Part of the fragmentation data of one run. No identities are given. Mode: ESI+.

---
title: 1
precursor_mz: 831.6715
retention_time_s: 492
mz: [184.072,264.268,265.272,631.622,632.625,633.629,649.632,650.637,651.639,813.694,831.681]
intensity: [10,5,5,8,8,17,8,10,20,87,100]

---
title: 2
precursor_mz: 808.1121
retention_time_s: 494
mz: [184.074,262.250,263.261,276.273,361.280,389.308,392.300,417.334,417.357,420.322,448.351,645.657,667.609,805.125]
intensity: [47,69,33,13,10,100,36,90,16,48,11,20,76,15]

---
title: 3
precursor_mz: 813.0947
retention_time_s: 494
mz: [184.072,264.268,265.271,266.275,620.626,630.619,631.622,632.628,633.631,634.644,649.644,650.640,794.686]
intensity: [7,25,25,7,7,10,15,100,7,11,5,70,10]

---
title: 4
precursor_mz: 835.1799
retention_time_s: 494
mz: [184.077,392.393,474.393,614.629,632.606,633.642,652.587,776.637,776.687,795.576,797.679,805.653,815.705,835.179]
intensity: [2,3,1,2,2,5,2,7,1,1,3,4,9,100]

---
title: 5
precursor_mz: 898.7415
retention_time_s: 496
mz: [478.359,655.616,713.650,779.618,815.694,838.685,863.743]
intensity: [6,8,26,12,5,100,8]

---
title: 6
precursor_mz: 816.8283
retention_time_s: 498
mz: [125.000,184.073,185.076,798.700,814.095]
intensity: [5,100,31,25,7]

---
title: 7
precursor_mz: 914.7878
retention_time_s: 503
mz: [184.076,264.267,496.370,614.638,632.636,650.654,794.690,795.689,812.701,813.703,844.684,856.682,914.781]
intensity: [3,5,5,8,24,5,70,6,37,7,4,58,100]

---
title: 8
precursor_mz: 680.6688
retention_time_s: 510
mz: [381.302,383.318,407.316,409.334,439.201,495.268,551.328,575.505,607.394,663.457]
intensity: [6,33,45,6,4,18,23,46,32,100]

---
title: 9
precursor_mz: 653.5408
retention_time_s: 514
mz: [284.291,285.298,368.386,369.393,617.637,635.654,635.682,653.550]
intensity: [2,2,2,2,2,31,6,100]

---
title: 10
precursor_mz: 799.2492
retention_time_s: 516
mz: [149.024,184.073,264.271,279.153,391.285,392.289,579.518,601.624,618.636,619.632,740.473,780.698,781.652,799.250]
intensity: [24,37,26,32,81,35,20,21,26,43,18,24,35,100]

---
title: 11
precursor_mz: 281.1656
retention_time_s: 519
mz: [121.029,149.022,150.026,151.028,206.090,207.093,281.165]
intensity: [4,62,94,100,7,20,25]

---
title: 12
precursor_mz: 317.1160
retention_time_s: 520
mz: [86.100,88.114,234.086,256.953,256.969,282.259,300.174,317.112]
intensity: [5,6,4,3,18,2,10,100]

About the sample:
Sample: run type: pooled QC
Project: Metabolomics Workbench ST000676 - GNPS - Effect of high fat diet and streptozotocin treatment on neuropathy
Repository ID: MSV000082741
